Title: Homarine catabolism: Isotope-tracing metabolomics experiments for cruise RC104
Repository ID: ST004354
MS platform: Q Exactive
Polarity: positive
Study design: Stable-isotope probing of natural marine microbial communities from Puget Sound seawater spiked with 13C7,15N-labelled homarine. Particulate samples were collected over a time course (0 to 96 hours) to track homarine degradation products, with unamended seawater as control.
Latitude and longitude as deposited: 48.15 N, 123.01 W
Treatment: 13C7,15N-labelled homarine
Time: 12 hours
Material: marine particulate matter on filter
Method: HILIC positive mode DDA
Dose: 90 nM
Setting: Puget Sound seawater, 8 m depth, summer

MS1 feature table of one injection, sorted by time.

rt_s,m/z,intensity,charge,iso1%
602,169.1061,2.0e4,-,-
602,213.0942,1.1e4,-,-
602,179.1622,1.1e4,-,-
602,157.9872,1.0e4,-,-
602,182.9870,8.7e3,-,-
603,161.1000,2.1e4,-,-
603,259.9865,1.3e4,-,-
603,118.1227,9.6e3,-,-
603,183.9959,9.4e3,-,-
603,89.0795,8.6e3,-,-
604,167.1057,2.5e4,-,-
604,763.0070,1.5e4,-,-
604,182.9702,1.2e4,-,-
604,145.0009,1.2e4,-,-
604,132.1304,1.2e4,-,-
604,179.0636,1.1e4,-,-
604,189.1232,9.9e3,-,-
604,168.1091,7.9e3,-,-
606,136.0215,1.2e4,-,-
606,220.9607,1.1e4,-,-
606,186.9711,9.3e3,-,-
607,84.0579,3.0e4,-,-
607,135.0754,2.5e4,-,-
607,234.9893,2.0e4,-,-
607,83.0560,1.5e4,-,-
607,206.9869,1.4e4,-,-
607,156.1494,1.1e4,-,-
607,724.0122,1.0e4,-,-
607,141.1385,9.1e3,-,-
608,190.1436,1.8e4,-,-
608,181.9988,1.2e4,-,-
608,664.0565,1.1e4,-,-
609,134.9645,2.6e4,-,-
609,120.0240,2.5e4,-,-
609,134.6433,2.3e4,-,-
609,135.0271,2.0e4,-,-
609,174.1123,1.9e4,-,-
609,135.0173,1.6e4,-,-
609,215.0886,1.5e4,-,-
609,123.6743,1.1e4,-,-
609,126.0374,1.1e4,-,-
609,166.1087,8.8e3,-,-
611,166.0531,2.9e4,-,-
611,293.9235,1.5e4,-,-
611,397.0440,1.2e4,-,-
611,165.0545,1.0e4,-,-
612,658.0656,3.2e4,-,-
612,73.0290,2.6e4,-,-
612,495.0625,2.4e4,-,-
612,313.5452,2.3e4,-,-
612,141.0666,2.2e4,-,-
612,823.0664,2.2e4,-,-
612,114.0551,1.9e4,-,-
612,88.0220,1.7e4,-,-
612,62.0191,1.6e4,-,-
612,200.0012,1.4e4,-,-
612,762.0242,1.1e4,-,-
612,299.9084,1.0e4,-,-
613,179.0735,3.8e4,-,-
613,344.0409,3.7e4,-,-
613,716.0247,3.5e4,-,-
613,819.0717,2.8e4,-,-
613,180.0728,2.3e4,-,-
613,143.0639,1.6e4,-,-
613,61.0113,1.4e4,-,-
613,216.0935,1.2e4,-,-
613,579.5593,1.1e4,-,-
614,60.0581,3.0e4,-,-
614,553.5567,3.0e4,-,-
614,708.0723,2.2e4,-,-
614,215.0886,2.1e4,-,-
614,216.0961,2.0e4,-,-
614,279.1588,1.3e4,-,-
614,183.1603,1.0e4,-,-
616,720.0539,3.9e4,-,-
616,604.0640,3.1e4,-,-
616,103.0507,3.1e4,-,-
616,135.1297,2.7e4,-,-
616,345.0022,1.3e4,-,-
616,471.5561,1.1e4,-,-
616,110.0715,9.7e3,-,-
616,131.1180,9.5e3,-,-
617,389.0557,3.3e4,-,-
617,84.0579,3.1e4,-,-
617,101.0713,2.6e4,-,-
617,660.0624,2.6e4,-,-
617,662.0597,2.0e4,-,-
617,869.0798,1.8e4,-,-
617,230.0465,1.7e4,-,-
617,600.0191,1.6e4,-,-
617,599.0201,1.6e4,-,-
617,183.0301,9.9e3,-,-
618,549.0641,3.4e4,-,-
618,557.0521,3.1e4,1,53
618,870.0785,3.0e4,-,-
618,105.0904,2.8e4,-,-
618,739.1000,2.8e4,-,-
618,312.5467,2.7e4,-,-
618,821.0691,2.7e4,-,-
618,711.5679,2.0e4,-,-
618,392.0512,1.9e4,-,-
618,873.5727,1.8e4,1,81
618,872.5744,1.7e4,-,-
618,161.1365,1.7e4,-,-
618,206.9870,1.7e4,-,-
618,343.0052,1.5e4,-,-
618,218.9635,1.2e4,-,-
618,135.1933,1.2e4,-,-
619,144.0654,3.7e4,-,-
619,442.0591,3.6e4,-,-
619,720.0186,3.2e4,-,-
619,603.0651,2.7e4,-,-
619,713.5651,2.6e4,-,-
619,95.0495,2.3e4,-,-
619,741.0972,2.3e4,-,-
619,552.5583,2.2e4,-,-
619,90.0611,2.2e4,-,-
619,167.9575,2.1e4,-,-
619,215.0889,2.0e4,-,-
619,817.0747,1.9e4,-,-
619,554.5556,1.9e4,-,-
619,416.5558,1.7e4,-,-
619,452.0446,1.4e4,-,-
619,288.9404,1.0e4,-,-
621,337.0510,3.0e4,-,-
621,311.5481,2.9e4,-,-
621,503.0506,2.4e4,-,-
621,421.5485,2.3e4,-,-
621,310.5495,1.9e4,-,-
621,610.0549,1.8e4,-,-
621,133.0634,1.5e4,-,-
621,368.4954,1.4e4,-,-
621,171.0103,1.3e4,-,-
621,876.5684,1.2e4,-,-
621,363.5531,1.1e4,-,-
621,135.1014,1.0e4,-,-
621,237.1461,9.5e3,-,-
622,360.5067,1.4e4,-,-
622,165.1466,1.3e4,-,-
622,602.0171,1.3e4,-,-
622,725.0476,1.0e4,-,-
622,313.8827,9.4e3,-,-
623,608.0583,3.6e4,-,-
623,71.0377,3.2e4,-,-
623,178.1225,3.0e4,-,-
623,420.5498,2.7e4,-,-
623,104.1073,1.6e4,-,-
623,609.0064,9.8e3,-,-
624,450.0473,3.1e4,-,-
624,341.0449,2.6e4,-,-
624,714.5627,2.5e4,-,-
624,365.5499,2.3e4,-,-
624,714.0275,2.2e4,-,-
624,138.0219,1.8e4,-,-
624,449.0485,1.3e4,-,-
624,394.0479,1.2e4,-,-
624,580.5584,1.2e4,-,-
624,472.5543,1.1e4,-,-
626,712.5663,2.2e4,-,-
626,289.0407,2.2e4,-,-
626,234.9893,1.9e4,-,-
626,359.5080,1.7e4,-,-
626,258.9896,1.3e4,-,-
626,175.1076,1.2e4,-,-
626,294.8845,9.8e3,-,-
627,551.5596,2.4e4,-,-
627,364.5514,2.1e4,-,-
627,143.1542,1.8e4,-,-
627,185.1283,1.5e4,-,-
627,578.5600,1.4e4,-,-
627,144.0042,1.4e4,-,-
627,182.9871,1.3e4,-,-
627,187.9841,1.3e4,-,-
627,212.0201,1.2e4,-,-
627,745.0913,1.1e4,-,-
627,83.0151,1.0e4,-,-
627,89.0795,1.0e4,-,-
627,555.5539,9.7e3,-,-
627,196.0670,8.5e3,-,-
627,762.0236,8.4e3,-,-
627,206.1022,7.6e3,-,-
628,204.1229,2.2e4,-,-
628,157.1698,1.5e4,-,-
628,199.0073,1.3e4,-,-
628,199.0045,1.1e4,-,-
628,172.1523,1.1e4,-,-
628,107.0874,1.1e4,-,-
630,84.0579,2.9e4,-,-
630,743.0943,1.8e4,-,-
630,158.1174,1.2e4,-,-
630,138.0273,1.2e4,-,-
630,141.1385,1.1e4,-,-
630,179.1622,9.2e3,-,-
631,232.0435,1.9e4,-,-
631,656.0686,1.6e4,-,-
631,162.1276,1.4e4,-,-
631,174.0105,1.4e4,-,-
631,130.0499,1.2e4,-,-
632,195.0130,3.2e4,-,-
632,174.9879,2.5e4,-,-
632,236.9864,2.3e4,-,-
632,367.4969,1.4e4,-,-
632,366.5484,1.4e4,-,-
632,397.0441,1.3e4,-,-
632,215.0872,1.2e4,-,-
632,366.4983,1.1e4,-,-
632,136.0215,1.1e4,-,-
632,247.1649,1.1e4,-,-
632,195.0066,1.1e4,-,-
632,184.0370,9.7e3,-,-
632,74.0328,9.5e3,-,-
632,760.0269,9.5e3,-,-
632,98.0716,8.2e3,-,-
633,300.1649,2.1e4,-,-
633,223.0962,9.2e3,-,-
633,97.0288,8.8e3,-,-
633,290.2685,8.7e3,-,-
634,151.0422,1.8e4,-,-
634,98.0604,1.7e4,-,-
634,106.0421,1.5e4,-,-
634,214.0172,1.1e4,-,-
634,104.0372,1.1e4,-,-
634,211.9777,9.9e3,-,-
634,91.0547,9.6e3,-,-
636,169.0276,2.3e4,-,-
636,193.0892,2.0e4,-,-
636,722.0153,2.0e4,-,-
636,288.9404,8.9e3,-,-
636,202.0934,8.7e3,-,-
637,203.0967,2.9e4,-,-
637,255.1071,2.3e4,-,-
637,182.9703,2.0e4,-,-
637,223.9542,1.7e4,-,-
637,179.0537,8.3e3,-,-
638,199.0138,3.4e4,-,-
638,238.9836,1.3e4,-,-
638,109.0763,7.2e3,-,-
640,176.9915,1.6e4,-,-
640,127.0866,1.2e4,-,-
640,761.0256,1.1e4,-,-
640,86.0969,1.1e4,-,-
640,93.0550,7.1e3,-,-
640,825.0643,7.0e3,-,-
641,329.1339,3.7e4,-,-
642,184.9673,2.1e4,-,-
642,179.1622,9.9e3,-,-
642,358.5095,9.8e3,-,-
642,193.1334,9.6e3,-,-
643,242.2223,1.5e4,-,-
643,143.0638,9.6e3,-,-
643,258.9896,9.6e3,-,-
643,186.9645,8.9e3,-,-
643,174.0039,8.3e3,-,-
645,155.9808,2.8e4,-,-
645,86.0799,1.9e4,-,-
645,140.0106,1.3e4,-,-
645,201.0108,1.1e4,-,-
645,191.1106,1.0e4,-,-
645,103.0869,8.7e3,-,-
647,115.5573,2.5e4,-,-
647,185.9871,1.9e4,-,-
647,88.1126,1.0e4,-,-
647,133.0634,9.6e3,-,-
647,141.1133,7.4e3,-,-
649,601.0179,1.4e4,-,-
649,187.1263,8.9e3,-,-
649,128.0707,8.5e3,-,-
649,96.0448,8.1e3,-,-
650,275.1346,3.6e4,-,-
650,164.0916,3.2e4,-,-
650,95.0495,3.1e4,-,-
650,98.9845,2.5e4,-,-
650,202.0033,1.5e4,-,-
650,128.9831,1.4e4,-,-
650,220.9607,1.2e4,-,-
650,214.9424,8.6e3,-,-
650,360.5066,7.6e3,-,-
651,186.9711,1.5e4,-,-
651,150.0792,1.2e4,-,-
651,103.0771,1.0e4,-,-
651,189.1233,8.2e3,-,-
653,200.0427,3.7e4,-,-
653,171.9943,1.9e4,-,-
653,183.0301,1.0e4,-,-
653,368.4956,8.6e3,-,-
654,122.0845,2.7e4,-,-
654,103.0708,1.6e4,-,-
654,157.9873,1.5e4,-,-
654,163.0730,1.2e4,-,-
654,102.0738,9.1e3,-,-
654,147.0763,7.8e3,-,-
654,761.0267,7.2e3,-,-
654,240.1422,6.6e3,-,-
655,145.0009,1.8e4,-,-
655,112.0759,1.8e4,-,-
655,134.0811,1.7e4,-,-
655,215.0891,1.7e4,-,-
655,83.5364,1.1e4,-,-
655,188.9681,1.1e4,-,-
655,172.1524,9.6e3,-,-
655,149.0822,9.2e3,-,-
657,117.9546,2.1e4,-,-
657,166.0894,1.7e4,-,-
657,166.0830,1.7e4,-,-
657,317.8768,1.0e4,-,-
657,387.8461,9.8e3,-,-
657,112.0997,8.0e3,-,-
658,144.0042,1.9e4,-,-
658,191.1025,1.2e4,-,-
658,305.9002,1.2e4,-,-
658,236.0737,9.0e3,-,-
658,187.1440,7.3e3,-,-
659,347.1445,3.8e4,-,-
659,174.0872,2.7e4,-,-
659,134.0997,1.3e4,-,-
659,162.0147,9.1e3,-,-
659,94.0530,7.5e3,-,-
660,160.0177,1.9e4,-,-
660,292.9270,1.7e4,-,-
660,117.9906,1.1e4,-,-
660,136.0215,9.9e3,-,-
660,160.9768,8.4e3,-,-
662,180.1050,3.8e4,-,-
662,293.9236,2.4e4,-,-
662,179.1017,1.9e4,-,-
662,250.9065,1.7e4,-,-
662,385.8490,1.5e4,-,-
662,133.9680,1.2e4,-,-
662,279.9498,1.1e4,-,-
662,74.0328,9.4e3,-,-
662,214.9424,9.0e3,-,-
662,138.0549,7.9e3,-,-
663,202.0406,1.5e4,-,-
663,275.9554,1.5e4,-,-
663,383.8518,1.4e4,-,-
663,354.0884,1.3e4,-,-
663,279.9031,1.0e4,-,-
663,197.1164,9.3e3,-,-
663,101.0349,7.6e3,-,-
665,293.9300,3.8e4,-,-
665,303.9030,2.2e4,-,-
665,175.1076,1.9e4,-,-
665,295.9272,1.8e4,-,-
665,292.8875,1.5e4,-,-
665,303.9096,1.3e4,-,-
665,299.9087,1.2e4,-,-
665,307.9039,1.0e4,-,-
665,401.8266,1.0e4,-,-
665,159.9355,8.0e3,-,-
665,254.9007,7.8e3,-,-
666,291.9329,3.4e4,-,-
666,265.9293,2.9e4,-,-
666,301.9058,2.4e4,-,-
666,250.1283,1.9e4,-,-
666,313.8825,1.6e4,-,-
666,99.9802,1.6e4,-,-
666,305.9066,1.5e4,-,-
666,258.9900,1.2e4,-,-
666,203.1390,1.2e4,-,-
666,217.1069,7.3e3,-,-
667,198.9649,3.7e4,-,-
667,185.0334,3.2e4,-,-
667,294.8847,2.8e4,-,-
667,200.9621,2.7e4,-,-
667,252.9036,2.2e4,-,-
667,315.8797,1.6e4,-,-
667,263.9321,1.6e4,-,-
667,267.9264,1.6e4,-,-
667,310.8621,1.2e4,-,-
667,253.1411,1.2e4,-,-
667,160.0967,1.1e4,-,-
667,80.9484,1.0e4,-,-
667,234.9734,1.0e4,-,-
667,74.5312,9.9e3,-,-
667,217.0074,9.6e3,-,-
667,212.0738,9.1e3,-,-
667,234.1852,7.6e3,-,-
669,296.8818,1.9e4,-,-
669,274.9533,1.1e4,-,-
669,222.0409,7.9e3,-,-
669,313.1430,7.6e3,-,-
670,259.9866,3.7e4,-,-
670,218.1386,2.8e4,-,-
670,277.9527,1.9e4,-,-
670,218.9601,1.5e4,-,-
670,261.9839,1.4e4,-,-
670,232.9404,1.4e4,-,-
670,258.9848,1.4e4,-,-
670,234.9376,1.4e4,-,-
670,276.9505,1.1e4,-,-
670,278.1403,1.0e4,-,-
670,217.1182,8.9e3,-,-
671,216.9716,2.7e4,-,-
671,242.9867,2.1e4,-,-
671,216.9630,2.1e4,-,-
671,256.9872,1.9e4,-,-
671,244.9839,1.5e4,-,-
671,180.9988,1.4e4,-,-
671,288.9736,1.2e4,-,-
671,97.0400,1.0e4,-,-
